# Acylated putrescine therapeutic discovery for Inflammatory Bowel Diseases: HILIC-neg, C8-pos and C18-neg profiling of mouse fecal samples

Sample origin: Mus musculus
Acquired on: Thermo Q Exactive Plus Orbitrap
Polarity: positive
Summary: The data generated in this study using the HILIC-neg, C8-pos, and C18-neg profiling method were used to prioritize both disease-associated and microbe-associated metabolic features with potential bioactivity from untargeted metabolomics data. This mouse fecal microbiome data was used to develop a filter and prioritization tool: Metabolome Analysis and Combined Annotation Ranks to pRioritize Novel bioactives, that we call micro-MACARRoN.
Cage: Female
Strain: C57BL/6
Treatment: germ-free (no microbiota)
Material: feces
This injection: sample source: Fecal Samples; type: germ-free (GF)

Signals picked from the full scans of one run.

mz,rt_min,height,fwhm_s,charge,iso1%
245.194,3.49,4.2e5,6,-,-
396.273,3.49,2.2e5,5,-,-
459.239,3.50,7.3e5,2,2,50
312.215,3.50,2.3e5,11,-,-
503.265,3.51,3.3e5,3,2,53
261.110,3.51,2.6e5,5,-,-
428.210,3.51,2.1e5,3,-,-
486.328,3.51,1.3e6,4,1,27
238.178,3.52,4.2e5,3,1,14
318.275,3.52,2.2e5,5,-,-
530.354,3.53,1.1e6,3,1,24
567.282,3.53,9.2e5,6,1,32
538.303,3.53,8.1e5,3,1,30
362.217,3.53,4.4e5,14,1,18
496.304,3.53,2.9e5,8,-,-
470.297,3.54,3.9e5,6,-,-
501.271,3.54,3.2e5,4,1,34
523.255,3.54,4.6e5,3,1,27
543.281,3.54,4.2e5,3,1,30
574.380,3.55,6.6e5,3,1,28
500.249,3.55,5.6e5,3,1,23
557.297,3.55,3.4e5,3,1,29
279.094,3.55,3.0e5,4,1,20
314.233,3.55,4.2e5,3,1,15
676.412,3.55,2.9e5,4,1,36
454.301,3.55,2.8e5,4,1,23
618.407,3.56,4.0e5,3,1,31
246.243,3.56,9.9e5,3,1,18
254.173,3.57,3.1e5,3,-,-
232.191,3.57,2.8e5,3,-,-
633.350,3.57,2.8e5,4,1,38
535.305,3.57,2.6e5,2,1,40
705.349,3.57,2.2e5,3,1,42
514.284,3.57,2.2e5,3,-,-
549.321,3.58,8.9e5,3,1,31
532.295,3.58,7.0e5,3,1,34
298.199,3.58,6.5e5,6,1,16
427.267,3.58,3.7e5,6,1,21
295.190,3.58,2.1e5,4,-,-
514.323,3.58,3.9e5,3,1,16
